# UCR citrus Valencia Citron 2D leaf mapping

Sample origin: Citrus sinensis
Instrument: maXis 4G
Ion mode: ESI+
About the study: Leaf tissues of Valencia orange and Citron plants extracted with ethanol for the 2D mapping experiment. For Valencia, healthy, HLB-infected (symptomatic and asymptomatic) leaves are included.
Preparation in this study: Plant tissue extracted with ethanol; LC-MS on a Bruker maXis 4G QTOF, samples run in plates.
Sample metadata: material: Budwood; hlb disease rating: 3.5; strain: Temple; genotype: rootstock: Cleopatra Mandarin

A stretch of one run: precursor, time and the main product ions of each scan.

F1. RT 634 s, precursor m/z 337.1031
mass 150.971; int 11 / mass 192.182; int 9 / mass 266.836; int 8
mass 270.824; int 10 / mass 274.719; int 18 / mass 299.909; int 11
mass 308.907; int 9 / mass 310.908; int 13 / mass 313.104; int 14
mass 313.862; int 11 / mass 313.904; int 9 / mass 317.289; int 14
mass 318.938; int 8 / mass 328.915; int 10 / mass 330.026; int 9
mass 331.223; int 12 / mass 335.223; int 11 / mass 337.105; int 100

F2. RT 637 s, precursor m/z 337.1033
mass 184.888; int 8 / mass 197.009; int 9 / mass 198.865; int 9
mass 202.993; int 9 / mass 256.807; int 15 / mass 270.842; int 6
mass 272.846; int 12 / mass 288.893; int 8 / mass 293.906; int 10
mass 295.698; int 8 / mass 305.381; int 11 / mass 310.830; int 5
mass 313.868; int 7 / mass 324.877; int 9 / mass 333.863; int 9
mass 334.911; int 11 / mass 337.104; int 100

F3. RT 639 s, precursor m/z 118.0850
mass 76.933; int 4 / mass 118.085; int 100

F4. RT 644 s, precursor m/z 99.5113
mass 78.998; int 48 / mass 88.001; int 48 / mass 92.947; int 46
mass 97.009; int 100 / mass 98.007; int 76

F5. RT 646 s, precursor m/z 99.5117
mass 74.933; int 7 / mass 88.003; int 13 / mass 97.009; int 69
mass 97.512; int 11 / mass 99.513; int 100

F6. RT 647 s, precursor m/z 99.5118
mass 74.936; int 23 / mass 88.006; int 100 / mass 88.024; int 89
mass 89.001; int 45 / mass 92.948; int 52 / mass 97.009; int 45
mass 97.026; int 40

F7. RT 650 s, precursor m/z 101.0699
mass 88.022; int 35 / mass 97.025; int 12 / mass 98.007; int 17
mass 101.069; int 100

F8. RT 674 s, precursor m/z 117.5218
mass 104.936; int 100 / mass 112.943; int 86

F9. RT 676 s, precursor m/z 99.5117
mass 88.005; int 45 / mass 97.011; int 78 / mass 99.512; int 100

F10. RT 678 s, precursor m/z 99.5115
mass 86.992; int 61 / mass 88.005; int 97 / mass 92.949; int 34
mass 97.006; int 100 / mass 97.028; int 33

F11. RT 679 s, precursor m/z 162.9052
mass 82.072; int 35 / mass 101.092; int 23 / mass 116.967; int 39
mass 117.977; int 79 / mass 119.971; int 33 / mass 123.077; int 26
mass 123.104; int 31 / mass 123.975; int 35 / mass 125.984; int 25
mass 133.961; int 41 / mass 135.162; int 31 / mass 135.965; int 27
mass 143.950; int 34 / mass 143.997; int 33 / mass 144.957; int 38
mass 144.974; int 31 / mass 145.958; int 47 / mass 162.904; int 100

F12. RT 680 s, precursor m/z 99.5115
mass 88.004; int 40 / mass 92.946; int 13 / mass 97.008; int 100

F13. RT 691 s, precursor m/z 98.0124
mass 88.004; int 89 / mass 98.013; int 100

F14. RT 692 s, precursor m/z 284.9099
mass 220.902; int 14 / mass 222.852; int 18 / mass 228.891; int 27
mass 230.884; int 15 / mass 233.899; int 27 / mass 237.039; int 22
mass 238.871; int 24 / mass 243.121; int 14 / mass 243.885; int 20
mass 256.890; int 17 / mass 259.876; int 22 / mass 261.892; int 100
mass 263.148; int 14 / mass 263.892; int 26 / mass 269.921; int 18
mass 279.903; int 80 / mass 280.901; int 23 / mass 283.114; int 16

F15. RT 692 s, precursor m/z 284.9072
mass 87.057; int 18 / mass 117.958; int 11 / mass 150.090; int 10
mass 156.889; int 15 / mass 186.066; int 10 / mass 202.998; int 11
mass 210.877; int 17 / mass 217.881; int 18 / mass 233.862; int 10
mass 233.896; int 12 / mass 241.122; int 13 / mass 242.277; int 11
mass 245.886; int 13 / mass 256.882; int 15 / mass 259.903; int 34
mass 261.893; int 85 / mass 279.904; int 100 / mass 280.909; int 10

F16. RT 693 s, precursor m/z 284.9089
mass 102.059; int 11 / mass 116.970; int 19 / mass 126.967; int 10
mass 135.965; int 9 / mass 139.006; int 10 / mass 220.090; int 9
mass 233.898; int 67 / mass 235.936; int 10 / mass 238.874; int 17
mass 243.883; int 17 / mass 244.884; int 11 / mass 256.884; int 24
mass 259.894; int 24 / mass 261.895; int 100 / mass 263.888; int 20
mass 279.902; int 65 / mass 281.907; int 10 / mass 283.295; int 10

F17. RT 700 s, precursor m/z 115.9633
mass 74.940; int 22 / mass 115.964; int 100

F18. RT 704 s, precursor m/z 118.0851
mass 76.933; int 11 / mass 85.946; int 4 / mass 94.942; int 7
mass 104.938; int 4 / mass 115.962; int 6 / mass 118.083; int 100

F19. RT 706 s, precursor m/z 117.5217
mass 76.933; int 64 / mass 77.930; int 48 / mass 94.942; int 100

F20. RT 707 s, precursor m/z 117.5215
mass 74.937; int 56 / mass 104.941; int 93 / mass 112.952; int 100

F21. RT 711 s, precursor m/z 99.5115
mass 88.005; int 74 / mass 97.000; int 100 / mass 97.056; int 28

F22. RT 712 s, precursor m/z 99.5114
mass 88.002; int 45 / mass 89.006; int 23 / mass 97.010; int 100
mass 98.005; int 16

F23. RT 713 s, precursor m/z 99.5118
mass 84.944; int 38 / mass 88.001; int 35 / mass 97.008; int 100
mass 97.081; int 52 / mass 98.007; int 47

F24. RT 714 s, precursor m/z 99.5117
mass 79.000; int 34 / mass 88.004; int 20 / mass 92.946; int 26
mass 97.008; int 100

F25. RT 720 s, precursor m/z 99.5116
mass 84.985; int 8 / mass 88.002; int 40 / mass 89.003; int 20
mass 96.040; int 18 / mass 97.007; int 100

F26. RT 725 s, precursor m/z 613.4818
mass 119.082; int 11 / mass 147.117; int 12 / mass 149.126; int 16
mass 159.116; int 11 / mass 177.160; int 17 / mass 259.203; int 15
mass 261.216; int 11 / mass 335.258; int 11 / mass 337.264; int 12
mass 377.233; int 13 / mass 416.977; int 10 / mass 487.818; int 10
mass 504.448; int 11 / mass 521.432; int 13 / mass 539.435; int 10
mass 569.340; int 12 / mass 595.470; int 11 / mass 613.486; int 100

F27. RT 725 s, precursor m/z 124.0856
mass 115.963; int 2 / mass 124.085; int 100

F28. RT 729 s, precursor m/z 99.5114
mass 97.008; int 100 / mass 98.008; int 40

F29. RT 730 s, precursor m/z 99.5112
mass 83.995; int 19 / mass 88.005; int 18 / mass 97.008; int 100
mass 98.005; int 22

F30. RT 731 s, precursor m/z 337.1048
mass 115.056; int 16 / mass 128.108; int 14 / mass 190.877; int 11
mass 213.888; int 14 / mass 217.164; int 8 / mass 219.900; int 12
mass 239.825; int 9 / mass 251.891; int 25 / mass 282.983; int 14
mass 290.856; int 5 / mass 311.862; int 13 / mass 314.919; int 10
mass 319.143; int 11 / mass 320.213; int 10 / mass 321.313; int 7
mass 334.883; int 10 / mass 337.109; int 100

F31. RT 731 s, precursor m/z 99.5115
mass 79.492; int 6 / mass 88.003; int 8 / mass 93.739; int 16
mass 97.010; int 68 / mass 98.005; int 6 / mass 99.512; int 100

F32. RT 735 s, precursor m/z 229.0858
mass 119.973; int 8 / mass 121.975; int 8 / mass 142.973; int 10
mass 145.954; int 8 / mass 146.949; int 7 / mass 163.962; int 14
mass 175.036; int 8 / mass 184.888; int 8 / mass 186.100; int 9
mass 186.970; int 15 / mass 187.044; int 12 / mass 189.108; int 10
mass 200.048; int 8 / mass 211.124; int 9 / mass 213.052; int 12
mass 214.057; int 15 / mass 227.127; int 10 / mass 229.089; int 100

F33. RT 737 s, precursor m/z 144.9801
mass 85.040; int 10 / mass 102.952; int 7 / mass 116.971; int 10
mass 117.958; int 7 / mass 117.976; int 4 / mass 121.965; int 100
mass 123.965; int 6 / mass 127.116; int 14 / mass 131.960; int 7
mass 133.975; int 5 / mass 135.971; int 6 / mass 135.991; int 10
mass 144.984; int 74

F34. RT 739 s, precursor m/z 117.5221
mass 76.936; int 100

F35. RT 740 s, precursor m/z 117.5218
mass 75.933; int 41 / mass 94.940; int 65 / mass 111.950; int 100

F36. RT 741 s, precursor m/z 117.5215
mass 74.938; int 69 / mass 94.941; int 100

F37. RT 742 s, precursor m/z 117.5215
mass 93.944; int 47 / mass 94.943; int 100

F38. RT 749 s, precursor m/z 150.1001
mass 108.055; int 10 / mass 109.073; int 14 / mass 116.969; int 9
mass 122.067; int 11 / mass 123.090; int 6 / mass 133.071; int 15
mass 135.075; int 6 / mass 139.953; int 7 / mass 150.102; int 100

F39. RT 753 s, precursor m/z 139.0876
mass 82.942; int 37 / mass 98.044; int 47 / mass 116.972; int 100
mass 117.979; int 25 / mass 118.942; int 19 / mass 122.070; int 70

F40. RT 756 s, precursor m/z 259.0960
mass 90.976; int 10 / mass 117.959; int 7 / mass 125.084; int 6
mass 160.073; int 7 / mass 189.055; int 16 / mass 192.870; int 8
mass 198.192; int 7 / mass 213.058; int 10 / mass 213.874; int 8
mass 217.046; int 15 / mass 217.077; int 6 / mass 218.866; int 7
mass 229.048; int 33 / mass 235.138; int 9 / mass 236.902; int 13
mass 253.027; int 9 / mass 253.905; int 17 / mass 259.098; int 100

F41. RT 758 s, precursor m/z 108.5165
mass 80.049; int 100 / mass 82.064; int 70 / mass 93.058; int 49

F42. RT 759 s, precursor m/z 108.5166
mass 97.009; int 38 / mass 98.011; int 22 / mass 99.512; int 26
mass 108.518; int 100

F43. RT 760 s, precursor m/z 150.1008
mass 80.947; int 8 / mass 82.942; int 8 / mass 94.026; int 9
mass 108.052; int 8 / mass 110.069; int 6 / mass 123.088; int 8
mass 134.093; int 9 / mass 146.960; int 10 / mass 150.099; int 100

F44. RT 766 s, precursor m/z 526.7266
mass 80.947; int 11 / mass 82.942; int 9 / mass 135.966; int 8
mass 140.064; int 10 / mass 190.898; int 100 / mass 191.894; int 9
mass 203.004; int 11 / mass 203.860; int 8 / mass 208.900; int 19
mass 209.908; int 13 / mass 240.925; int 15 / mass 252.826; int 15
mass 254.257; int 8 / mass 279.907; int 11 / mass 306.897; int 8
mass 337.101; int 9 / mass 372.810; int 13 / mass 464.949; int 8

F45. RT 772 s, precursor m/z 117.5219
mass 92.942; int 100 / mass 94.942; int 48

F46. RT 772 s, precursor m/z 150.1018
mass 80.947; int 5 / mass 108.053; int 8 / mass 123.057; int 8
mass 127.967; int 6 / mass 133.074; int 4 / mass 136.095; int 6
mass 142.987; int 4 / mass 150.099; int 100

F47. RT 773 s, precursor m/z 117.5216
mass 116.973; int 100 / mass 117.049; int 30 / mass 117.063; int 36
mass 117.967; int 59

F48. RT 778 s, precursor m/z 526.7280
mass 164.922; int 9 / mass 181.997; int 7 / mass 184.885; int 15
mass 190.901; int 100 / mass 191.908; int 19 / mass 208.912; int 54
mass 275.203; int 7 / mass 304.988; int 7 / mass 326.874; int 7
mass 356.183; int 7 / mass 356.869; int 7 / mass 418.133; int 8
mass 445.713; int 8 / mass 458.730; int 10 / mass 462.747; int 8
mass 464.907; int 7 / mass 523.604; int 10 / mass 524.630; int 10

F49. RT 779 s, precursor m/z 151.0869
mass 79.055; int 8 / mass 94.900; int 11 / mass 110.065; int 14
mass 124.080; int 21 / mass 125.106; int 17 / mass 133.073; int 10
mass 149.082; int 10 / mass 151.089; int 100

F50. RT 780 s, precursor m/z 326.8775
mass 158.962; int 46 / mass 176.977; int 12 / mass 192.869; int 17
mass 197.100; int 14 / mass 204.118; int 16 / mass 220.874; int 21
mass 233.897; int 19 / mass 235.894; int 13 / mass 239.072; int 15
mass 261.894; int 100 / mass 263.886; int 49 / mass 271.093; int 13
mass 279.904; int 47 / mass 281.050; int 16 / mass 281.901; int 15
mass 284.142; int 12 / mass 284.910; int 44 / mass 325.332; int 14

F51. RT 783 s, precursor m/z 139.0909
mass 85.049; int 26 / mass 91.942; int 34 / mass 96.080; int 26
mass 111.067; int 21 / mass 116.972; int 100

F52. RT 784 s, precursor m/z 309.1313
mass 80.946; int 31 / mass 98.097; int 11 / mass 140.904; int 9
mass 164.069; int 9 / mass 183.150; int 15 / mass 189.009; int 13
mass 190.900; int 16 / mass 224.028; int 11 / mass 225.072; int 12
mass 237.119; int 11 / mass 242.848; int 19 / mass 242.994; int 8
mass 265.001; int 12 / mass 280.887; int 11 / mass 298.031; int 18
mass 307.173; int 11 / mass 307.226; int 11 / mass 309.128; int 100

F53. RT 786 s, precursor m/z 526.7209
mass 187.939; int 14 / mass 190.902; int 100 / mass 191.901; int 14
mass 192.894; int 8 / mass 220.844; int 8 / mass 220.866; int 8
mass 233.117; int 10 / mass 285.250; int 9 / mass 294.998; int 9
mass 309.325; int 11 / mass 342.769; int 16 / mass 359.835; int 8
mass 411.106; int 8 / mass 421.791; int 8 / mass 458.134; int 8
mass 478.759; int 8 / mass 489.722; int 9 / mass 525.128; int 9

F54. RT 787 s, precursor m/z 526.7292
mass 90.975; int 8 / mass 123.051; int 9 / mass 148.038; int 7
mass 150.061; int 10 / mass 178.008; int 7 / mass 190.902; int 100
mass 191.100; int 7 / mass 191.905; int 22 / mass 203.080; int 9
mass 208.915; int 21 / mass 209.905; int 9 / mass 239.236; int 7
mass 268.817; int 7 / mass 358.823; int 8 / mass 388.848; int 10
mass 456.802; int 11 / mass 494.264; int 11 / mass 523.602; int 10

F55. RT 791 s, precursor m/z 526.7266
mass 121.057; int 9 / mass 162.996; int 9 / mass 184.888; int 13
mass 188.900; int 9 / mass 190.902; int 100 / mass 191.899; int 10
mass 192.900; int 24 / mass 208.910; int 30 / mass 209.909; int 8
mass 222.968; int 8 / mass 223.129; int 8 / mass 226.918; int 9
mass 252.879; int 9 / mass 358.792; int 13 / mass 504.959; int 9
mass 521.891; int 9 / mass 523.586; int 22 / mass 524.347; int 9

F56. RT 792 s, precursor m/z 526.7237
mass 160.072; int 8 / mass 187.032; int 10 / mass 190.864; int 16
mass 190.900; int 100 / mass 191.894; int 21 / mass 192.905; int 13
mass 208.912; int 38 / mass 209.912; int 9 / mass 210.908; int 11
mass 228.234; int 10 / mass 259.174; int 10 / mass 262.799; int 10
mass 267.281; int 10 / mass 274.113; int 10 / mass 308.225; int 11
mass 330.821; int 9 / mass 426.984; int 9 / mass 457.730; int 10

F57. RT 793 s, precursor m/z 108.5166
mass 98.005; int 51 / mass 106.016; int 100

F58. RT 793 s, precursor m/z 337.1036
mass 90.970; int 11 / mass 97.098; int 7 / mass 138.055; int 9
mass 155.181; int 13 / mass 170.105; int 7 / mass 177.012; int 9
mass 234.888; int 7 / mass 256.125; int 13 / mass 272.836; int 6
mass 277.190; int 14 / mass 279.000; int 6 / mass 291.891; int 4
mass 294.127; int 6 / mass 296.117; int 7 / mass 306.865; int 4
mass 335.274; int 10 / mass 337.099; int 100

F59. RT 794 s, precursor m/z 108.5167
mass 99.509; int 100

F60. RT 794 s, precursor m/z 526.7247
mass 184.885; int 10 / mass 190.899; int 100 / mass 191.883; int 7
mass 191.908; int 10 / mass 208.912; int 13 / mass 209.911; int 7
mass 222.911; int 8 / mass 245.050; int 8 / mass 271.320; int 11
mass 271.923; int 7 / mass 358.156; int 8 / mass 374.730; int 7
mass 403.753; int 8 / mass 435.144; int 7 / mass 484.999; int 8
mass 500.985; int 7 / mass 514.839; int 11 / mass 523.426; int 7

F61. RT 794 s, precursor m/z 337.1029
mass 80.946; int 11 / mass 82.941; int 9 / mass 90.975; int 11
mass 101.077; int 18 / mass 149.076; int 12 / mass 187.093; int 9
mass 200.865; int 9 / mass 200.927; int 8 / mass 202.984; int 8
mass 215.930; int 11 / mass 219.209; int 8 / mass 270.843; int 13
mass 311.860; int 10 / mass 312.004; int 15 / mass 312.939; int 9
mass 329.903; int 16 / mass 335.225; int 9 / mass 337.101; int 100

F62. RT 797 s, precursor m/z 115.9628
mass 92.948; int 12 / mass 115.965; int 100

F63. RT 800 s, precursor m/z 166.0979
mass 83.059; int 10 / mass 87.997; int 4 / mass 102.963; int 4
mass 115.964; int 5 / mass 124.085; int 13 / mass 125.077; int 10
mass 139.975; int 4 / mass 148.086; int 7 / mass 149.072; int 4
mass 149.085; int 5 / mass 166.095; int 100

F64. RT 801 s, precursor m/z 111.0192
mass 84.045; int 5 / mass 85.052; int 3 / mass 88.003; int 32
mass 89.001; int 9 / mass 92.947; int 2 / mass 97.009; int 100
mass 101.009; int 3 / mass 106.014; int 47 / mass 106.991; int 5
mass 107.012; int 11 / mass 108.980; int 4 / mass 109.000; int 5
mass 109.018; int 24 / mass 111.019; int 12

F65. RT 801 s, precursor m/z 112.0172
mass 78.997; int 14 / mass 85.993; int 5 / mass 88.003; int 32
mass 89.001; int 4 / mass 95.952; int 5 / mass 97.009; int 100
mass 97.029; int 6 / mass 98.004; int 22 / mass 99.004; int 9
mass 100.012; int 17 / mass 102.955; int 4 / mass 103.051; int 4
mass 105.940; int 3 / mass 106.015; int 63 / mass 107.010; int 19
mass 108.903; int 4 / mass 109.017; int 22 / mass 110.014; int 10

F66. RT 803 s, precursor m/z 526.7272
mass 81.042; int 6 / mass 107.964; int 9 / mass 158.962; int 15
mass 188.905; int 8 / mass 190.902; int 100 / mass 191.906; int 7
mass 192.909; int 11 / mass 208.864; int 6 / mass 208.915; int 11
mass 210.896; int 10 / mass 254.938; int 8 / mass 257.111; int 5
mass 359.169; int 7 / mass 417.948; int 7 / mass 467.219; int 7
mass 486.966; int 6 / mass 496.936; int 6 / mass 523.597; int 6

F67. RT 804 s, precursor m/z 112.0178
mass 79.995; int 3 / mass 85.038; int 4 / mass 86.063; int 3
mass 88.003; int 30 / mass 89.002; int 24 / mass 97.009; int 100
mass 97.048; int 5 / mass 98.006; int 42 / mass 100.003; int 4
mass 101.013; int 4 / mass 101.949; int 4 / mass 106.014; int 60
mass 107.012; int 25 / mass 109.016; int 25

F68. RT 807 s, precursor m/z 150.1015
mass 80.946; int 29 / mass 88.074; int 15 / mass 107.963; int 10
mass 110.070; int 17 / mass 124.085; int 13 / mass 150.104; int 100

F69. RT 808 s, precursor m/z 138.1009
mass 80.944; int 14 / mass 95.056; int 5 / mass 96.941; int 12
mass 111.090; int 10 / mass 124.061; int 10 / mass 138.100; int 100

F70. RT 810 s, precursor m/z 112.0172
mass 76.931; int 3 / mass 88.003; int 45 / mass 88.997; int 10
mass 93.001; int 4 / mass 96.079; int 4 / mass 97.009; int 100
mass 98.008; int 44 / mass 99.004; int 4 / mass 99.067; int 6
mass 100.009; int 4 / mass 101.009; int 10 / mass 106.014; int 61
mass 107.012; int 9 / mass 109.018; int 26 / mass 110.016; int 17
mass 112.018; int 11

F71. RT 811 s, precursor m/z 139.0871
mass 80.941; int 21 / mass 83.051; int 21 / mass 97.075; int 17
mass 98.072; int 14 / mass 116.972; int 23 / mass 120.116; int 40
mass 121.077; int 20 / mass 122.099; int 20 / mass 123.066; int 17
mass 134.949; int 14 / mass 139.086; int 100

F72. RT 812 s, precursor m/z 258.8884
mass 90.973; int 100 / mass 152.142; int 45 / mass 161.059; int 48
mass 190.907; int 32 / mass 200.088; int 43 / mass 200.119; int 45
mass 213.054; int 86 / mass 216.915; int 55 / mass 228.039; int 39
mass 228.899; int 34 / mass 228.998; int 34 / mass 231.100; int 50
mass 235.895; int 38 / mass 243.073; int 54 / mass 245.076; int 38
mass 253.903; int 38 / mass 257.145; int 45 / mass 257.263; int 48

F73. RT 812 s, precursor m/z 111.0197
mass 85.040; int 4 / mass 88.004; int 20 / mass 89.003; int 10
mass 92.948; int 4 / mass 97.009; int 100 / mass 98.007; int 7
mass 100.011; int 11 / mass 100.058; int 4 / mass 100.088; int 10
mass 106.014; int 71 / mass 106.997; int 4 / mass 107.014; int 10
mass 109.019; int 21 / mass 111.020; int 21

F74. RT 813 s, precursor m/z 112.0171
mass 79.001; int 21 / mass 88.004; int 70 / mass 89.003; int 10
mass 95.049; int 9 / mass 97.008; int 100 / mass 98.008; int 52
mass 100.013; int 7 / mass 102.953; int 19 / mass 106.015; int 99
mass 107.010; int 9 / mass 109.017; int 41 / mass 110.015; int 27
mass 112.017; int 11
